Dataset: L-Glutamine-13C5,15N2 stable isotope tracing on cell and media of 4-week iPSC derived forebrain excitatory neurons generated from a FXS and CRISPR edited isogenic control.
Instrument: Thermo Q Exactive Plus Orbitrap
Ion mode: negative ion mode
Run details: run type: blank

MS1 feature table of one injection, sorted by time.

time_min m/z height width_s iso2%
9.70 113.023 5.5e5 101 -
9.70 314.113 2.2e5 9 -
9.70 156.943 7.6e4 67 -
9.70 185.969 6.4e4 10 -
9.72 162.959 1.8e5 25 -
9.72 180.957 1.0e5 27 -
9.77 281.108 6.0e5 12 -
9.77 263.097 1.7e5 16 -
9.77 251.097 1.1e5 12 -
9.79 228.996 6.7e4 8 -
9.82 241.980 7.6e4 12 -
9.84 110.035 5.2e5 42 -
9.84 160.051 4.9e5 42 -
9.84 177.077 4.8e5 20 -
9.84 146.035 4.7e5 42 -
9.84 119.024 4.7e5 42 -
9.84 198.078 4.7e5 42 -
9.84 202.073 4.6e5 42 -
9.84 137.035 4.6e5 45 -
9.84 173.082 3.6e5 42 -
9.84 146.071 3.6e5 42 -
9.84 201.078 3.5e5 42 -
9.84 216.089 3.5e5 42 -
9.84 190.073 3.2e5 42 -
9.84 164.046 3.2e5 42 -
9.84 210.078 3.1e5 42 -
9.84 158.046 3.0e5 42 -
9.84 138.030 2.6e5 43 -
9.84 185.082 2.6e5 42 -
9.84 191.057 2.6e5 43 -
9.84 188.057 2.5e5 42 -
9.84 166.061 2.5e5 20 -
9.84 161.082 2.5e5 42 -
9.84 134.071 2.4e5 43 -
9.84 228.089 2.4e5 11 -
9.84 117.020 2.4e5 7 -
9.84 119.060 2.4e5 42 -
9.84 96.055 2.3e5 42 -
9.84 200.057 2.3e5 19 -
9.84 113.034 2.1e5 45 -
9.84 160.062 2.1e5 30 -
9.84 140.045 2.0e5 43 -
9.84 203.093 1.9e5 22 -
9.84 211.073 1.9e5 42 -
9.84 193.072 1.9e5 43 -
9.84 158.071 1.8e5 42 -
9.84 165.077 1.8e5 42 -
9.84 169.051 1.7e5 42 -
9.84 230.104 1.7e5 11 -
9.84 203.057 1.6e5 42 -
9.84 135.067 1.6e5 42 -
9.84 135.019 1.6e5 43 -
9.84 127.050 1.5e5 45 -
9.84 176.057 1.5e5 42 -
9.84 243.100 1.5e5 20 -
9.84 151.061 1.5e5 20 -
9.84 162.030 1.4e5 20 -
9.84 180.077 1.4e5 20 -
9.84 242.105 1.2e5 11 -
9.84 282.111 1.2e5 16 -
9.84 239.105 1.1e5 10 -
9.84 188.093 1.1e5 22 -
9.84 146.046 1.1e5 17 -
9.84 170.046 1.1e5 20 -
9.84 244.084 1.0e5 14 -
9.84 122.071 1.0e5 40 -
9.84 207.014 1.0e5 13 -
9.84 192.077 1.0e5 20 -
9.84 357.127 9.7e4 11 -
9.84 153.030 9.5e4 45 -
9.84 95.060 9.4e4 43 -
9.84 218.104 9.2e4 11 -
9.84 123.066 8.9e4 9 -
9.84 187.073 8.7e4 22 -
9.84 227.068 8.5e4 7 -
9.84 119.043 8.1e4 10 -
9.84 158.126 8.0e4 71 -
9.84 186.067 7.5e4 19 -
9.84 108.032 7.5e4 19 -
9.84 264.101 7.4e4 46 -
9.84 140.034 7.3e4 58 -
9.84 153.066 7.3e4 32 -
9.84 168.077 7.2e4 10 -
9.84 178.073 7.1e4 11 -
9.84 358.143 7.0e4 11 -
9.84 185.118 6.7e4 104 -
9.84 266.116 6.3e4 14 -
9.84 78.966 6.2e4 93 -
9.84 186.041 6.1e4 6 -
9.84 285.111 6.1e4 14 -
9.86 191.093 1.8e5 20 -
9.86 217.073 1.4e5 20 -
9.86 185.046 1.4e5 20 -
9.86 148.062 1.1e5 19 -
9.86 195.124 1.1e5 14 -
9.86 237.097 7.4e4 10 -
9.86 217.084 6.5e4 7 -
9.87 269.116 7.8e4 14 -
9.89 124.050 6.1e5 42 -
9.89 108.019 5.6e5 20 -
9.89 95.024 5.4e5 45 -
9.89 357.139 4.3e5 13 -
9.89 138.066 3.3e5 43 -
9.89 108.055 3.1e5 42 -
9.89 152.046 2.8e5 20 -
9.89 671.323 2.8e5 10 7
9.89 94.003 2.7e5 11 -
9.89 174.066 2.7e5 42 -
9.89 245.125 2.5e5 13 -
9.89 139.050 2.4e5 43 -
9.89 120.019 2.3e5 20 -
9.89 159.030 1.9e5 20 -
9.89 173.104 1.8e5 16 -
9.89 132.019 1.7e5 20 -
9.89 162.078 1.6e5 20 -
9.89 693.305 1.6e5 9 -
9.89 176.046 1.5e5 19 -
9.89 94.040 1.1e5 11 -
9.89 109.003 1.0e5 11 -
9.89 131.081 9.6e4 14 -
9.89 168.041 8.4e4 19 -
9.89 182.056 8.4e4 17 -
9.89 125.071 8.4e4 11 -
9.89 257.116 7.9e4 20 -
9.89 137.054 7.5e4 39 -
9.89 149.082 7.4e4 11 -
9.89 93.000 6.7e4 108 -
9.89 164.057 6.6e4 11 -
9.89 291.168 3.3e5 12 -
9.89 314.055 1.2e5 11 -
9.91 115.075 5.0e5 299 -
9.91 124.039 4.6e5 190 -
9.91 86.023 4.4e5 45 -
9.91 99.019 4.0e5 45 -
9.91 97.039 3.3e5 43 -
9.91 129.055 3.2e5 169 -
9.91 111.055 3.2e5 42 -
9.91 111.019 3.0e5 20 -
9.91 76.003 2.2e5 10 -
9.91 104.024 1.5e5 13 -
9.91 76.987 1.4e5 6 -
9.91 177.041 1.3e5 20 -
9.91 98.035 1.3e5 19 -
9.91 97.003 8.8e4 10 -
9.91 72.992 8.7e4 14 -
9.91 128.071 8.4e4 87 -
9.91 167.057 7.7e4 55 -
9.94 141.030 8.3e4 38 -
9.94 149.071 6.7e4 16 -
9.94 979.481 6.2e4 6 -
9.94 307.166 6.4e4 13 -
9.96 643.316 5.1e5 11 7
9.96 665.299 2.7e5 14 6
9.96 100.003 1.1e5 43 -
9.96 137.071 7.7e4 43 -
9.96 151.070 6.4e4 10 -
9.96 234.099 6.1e4 12 -
9.96 433.135 5.9e4 17 -
9.96 349.162 3.2e5 11 -
9.96 245.151 9.6e4 11 -
9.98 167.118 3.5e5 13 -
9.98 477.190 3.1e5 10 4
9.98 125.107 2.2e5 14 -
9.98 481.117 1.4e5 14 -
9.98 141.066 9.3e4 45 -
9.98 495.201 8.8e4 13 -
9.98 220.084 7.8e4 5 -
10.01 126.055 3.6e5 27 -
10.01 184.062 3.4e5 30 -
10.01 213.089 2.8e5 42 -
10.01 196.062 2.6e5 20 -
10.01 225.089 2.6e5 14 -
10.01 89.013 2.5e5 42 -
10.01 200.094 2.3e5 42 -
10.01 212.094 2.1e5 42 -
10.01 241.084 1.9e5 3 -
10.01 142.040 1.9e5 42 -
10.01 226.073 1.9e5 3 -
10.01 240.089 1.7e5 3 -
10.01 255.100 1.6e5 3 -
10.01 147.055 1.6e5 42 -
10.01 232.084 1.5e5 3 -
10.01 229.084 1.5e5 3 -
10.01 115.029 1.3e5 42 -
10.01 267.100 1.3e5 7 -
10.01 117.045 1.3e5 43 -
10.01 218.068 1.2e5 20 -
10.01 219.088 1.2e5 20 -
10.01 215.093 1.2e5 42 -
10.01 212.057 1.2e5 19 -
10.01 253.084 1.2e5 20 -
10.01 252.100 1.2e5 4 -
10.01 259.095 1.1e5 4 -
10.01 224.094 1.1e5 3 -
10.01 246.100 9.7e4 3 -
10.01 155.118 9.6e4 14 -
10.01 230.068 9.6e4 10 -
10.01 215.068 9.1e4 9 -
10.01 201.089 8.9e4 40 -
10.01 227.105 8.7e4 7 -
10.01 96.044 8.1e4 43 -
10.01 273.111 8.0e4 4 -
10.01 231.088 7.7e4 20 -
10.01 238.073 7.4e4 7 -
10.01 222.078 7.4e4 20 -
10.01 271.095 7.3e4 14 -
10.01 226.109 6.6e4 10 -
10.01 176.065 6.6e4 10 -
10.01 249.089 6.5e4 4 -
10.01 256.084 6.4e4 10 -
10.01 252.089 6.3e4 4 -
10.01 283.096 6.3e4 4 -
10.01 350.166 6.0e4 13 -
10.01 238.084 6.0e4 4 -
10.01 637.293 4.1e5 10 6
10.01 476.194 9.6e4 9 -
10.01 347.131 7.3e4 17 -
10.03 329.133 5.2e5 16 -
10.03 217.119 4.6e5 16 -
10.03 528.260 6.6e4 16 -
10.04 405.128 1.0e5 13 -
10.04 649.268 9.4e4 22 -
10.05 370.147 1.4e5 15 -
10.05 115.050 1.1e5 45 -
10.05 209.090 9.5e4 14 -
10.05 151.039 6.9e4 17 -
10.08 291.094 1.2e5 12 -
10.08 72.008 7.5e4 51 -
10.08 72.992 7.4e4 30 -
10.08 84.019 7.1e4 16 -
10.08 165.018 6.9e4 51 -
10.08 125.071 6.2e4 7 -
10.10 719.358 8.6e4 9 -
10.11 427.110 6.0e4 16 -
10.15 239.101 9.9e4 17 -
10.16 563.123 2.4e5 10 8
10.20 94.040 9.0e4 16 -
10.20 220.084 7.4e4 4 -
10.20 155.065 6.9e4 26 -
10.20 221.951 6.6e4 10 -
10.25 172.062 5.6e5 42 -
10.25 219.562 4.7e5 13 -
10.25 133.040 4.1e5 43 -
10.25 116.024 4.1e5 42 -
10.25 178.061 3.0e5 20 -
10.25 117.019 2.8e5 9 -
10.25 183.067 2.7e5 42 -
10.25 228.089 2.7e5 3 -
10.25 155.035 2.0e5 22 -
10.25 255.100 1.8e5 3 -
10.25 190.062 1.6e5 20 -
10.25 213.078 1.6e5 43 -
10.25 462.115 1.6e5 10 -
10.25 241.084 1.4e5 3 -
10.25 242.105 1.4e5 3 -
10.25 240.089 1.3e5 3 -
10.25 189.041 1.3e5 10 -
10.25 253.084 1.2e5 4 -
10.25 232.084 1.2e5 6 -
10.25 223.074 1.0e5 11 -
10.25 197.083 1.0e5 33 -
10.25 220.084 1.0e5 3 -
10.25 165.066 8.8e4 23 -
10.25 239.068 8.4e4 7 -
10.25 251.105 8.2e4 14 -
10.25 121.059 8.0e4 12 -
10.25 215.057 8.0e4 14 -
10.25 231.100 7.9e4 4 -
10.25 149.071 7.8e4 26 -
10.25 227.104 7.7e4 6 -
10.25 259.095 7.5e4 17 -
10.25 254.105 6.9e4 16 -
10.25 256.084 6.7e4 7 -
10.25 167.045 6.7e4 10 -
10.25 231.089 6.6e4 16 -
10.25 221.068 6.5e4 6 -
10.25 257.079 6.3e4 4 -
10.25 245.079 6.2e4 4 -
10.25 260.115 6.1e4 4 -
10.25 273.111 6.1e4 13 -
10.27 96.968 2.9e5 40 -
10.27 140.071 6.8e4 28 -
10.30 74.992 1.9e5 72 -
10.32 232.925 2.5e5 23 -
10.32 162.959 2.2e5 23 -
10.32 173.957 2.1e5 26 -
10.32 474.195 1.9e5 23 -
10.32 411.199 1.6e5 25 -
10.32 321.167 1.5e5 23 -
10.32 174.954 1.3e5 26 -
10.32 447.176 1.1e5 22 34
10.32 122.966 9.5e4 26 -
10.32 140.965 7.6e4 23 -
10.32 116.927 7.3e4 25 -
10.32 155.946 7.2e4 20 -
10.34 180.957 1.3e5 25 -
10.34 103.002 7.9e4 13 -
10.37 135.055 3.4e5 43 -
10.37 117.019 2.5e5 7 -
10.37 158.035 2.2e5 42 -
10.37 156.056 2.2e5 42 -
10.37 151.050 2.2e5 43 -
10.37 76.003 1.8e5 9 -
10.37 164.082 1.8e5 45 -
10.37 243.100 1.6e5 4 -
10.37 172.051 1.5e5 42 -
10.37 182.046 1.3e5 22 -
10.37 149.054 1.2e5 42 -
10.37 144.019 1.2e5 12 -
10.37 207.088 1.2e5 10 -
10.37 115.014 1.2e5 10 -
10.37 158.054 1.1e5 19 -
10.37 239.106 1.1e5 4 -
10.37 258.100 9.4e4 4 -
10.37 182.056 8.7e4 19 -
10.37 149.082 8.5e4 7 -
10.37 221.068 8.4e4 4 -
10.37 168.041 8.4e4 10 -
10.37 156.942 8.3e4 28 -
10.37 181.071 7.9e4 126 -
10.37 119.043 7.8e4 26 -
10.37 123.030 7.7e4 7 -
10.37 229.073 7.4e4 5 -
10.37 234.099 7.4e4 4 -
10.37 271.095 7.2e4 4 -
10.37 84.027 6.8e4 12 -
10.37 188.082 6.7e4 9 -
10.37 158.126 6.7e4 9 -
10.37 131.060 6.6e4 9 -
10.37 226.109 6.3e4 11 -
10.37 107.060 6.2e4 6 -
10.37 152.082 6.0e4 7 -
10.39 90.026 6.0e4 9 -
10.42 228.932 9.8e4 21 -
10.44 93.008 6.0e5 10 -
10.44 189.077 6.0e5 42 -
10.44 187.062 5.4e5 42 -
10.44 149.046 5.1e5 20 -
10.44 144.056 5.0e5 42 -
10.44 173.046 4.8e5 22 -
10.44 125.034 3.9e5 42 -
10.44 214.073 3.5e5 42 -
10.44 150.030 3.0e5 42 -
10.44 117.019 2.9e5 6 -
10.44 123.019 2.6e5 43 -
10.44 114.018 2.3e5 45 -
10.44 94.003 2.1e5 10 -
10.44 96.008 2.0e5 10 -
10.44 199.062 2.0e5 42 -
10.44 174.078 2.0e5 42 -
10.44 205.073 1.9e5 22 -
10.44 226.073 1.5e5 4 -
10.44 149.035 1.5e5 43 -
10.44 176.046 1.5e5 13 -
10.44 199.073 1.5e5 20 -
10.44 176.082 1.5e5 42 -
10.44 135.030 1.4e5 7 -
10.44 79.029 1.0e5 9 -
10.44 155.045 9.6e4 20 -
10.44 94.040 8.9e4 7 -
10.44 126.019 8.4e4 39 -
10.44 163.050 8.4e4 12 -
10.44 178.072 7.8e4 7 -
10.44 153.066 7.6e4 10 -
10.44 174.041 7.4e4 7 -
10.44 84.019 7.1e4 7 -
10.44 188.046 6.8e4 10 -
10.44 125.071 6.8e4 19 -
10.44 139.014 6.2e4 6 -
10.44 266.116 6.1e4 16 -
10.44 167.045 6.0e4 10 -
10.44 127.014 5.9e4 7 -
10.44 253.121 5.8e4 4 -
10.46 208.934 7.7e4 22 -
10.46 127.039 6.4e4 55 -
10.51 312.008 2.7e5 9 -
10.51 118.997 1.2e5 29 -
10.51 225.985 6.1e4 7 -
10.54 340.931 9.0e4 10 -
10.54 158.009 6.9e4 9 -
10.56 262.953 1.2e5 12 -
10.56 93.000 6.9e4 46 -
10.56 158.060 6.8e4 64 -
10.56 109.076 6.5e4 59 -
10.59 287.954 5.4e5 12 -
10.59 220.939 4.7e5 7 15
10.59 270.939 4.0e5 12 -
10.59 209.975 2.6e5 13 -
10.59 290.947 1.6e5 12 -
10.59 150.961 1.5e5 12 -
10.59 148.954 1.3e5 9 -
10.59 198.954 1.2e5 16 -
10.59 168.960 6.9e4 12 -
10.59 211.971 6.8e4 10 -
10.59 365.931 6.6e4 12 -
10.59 244.929 5.9e4 7 -
10.59 289.949 2.3e5 12 -
10.59 348.917 1.1e5 12 15
10.61 138.970 1.5e5 12 -
10.61 128.967 1.3e5 12 -
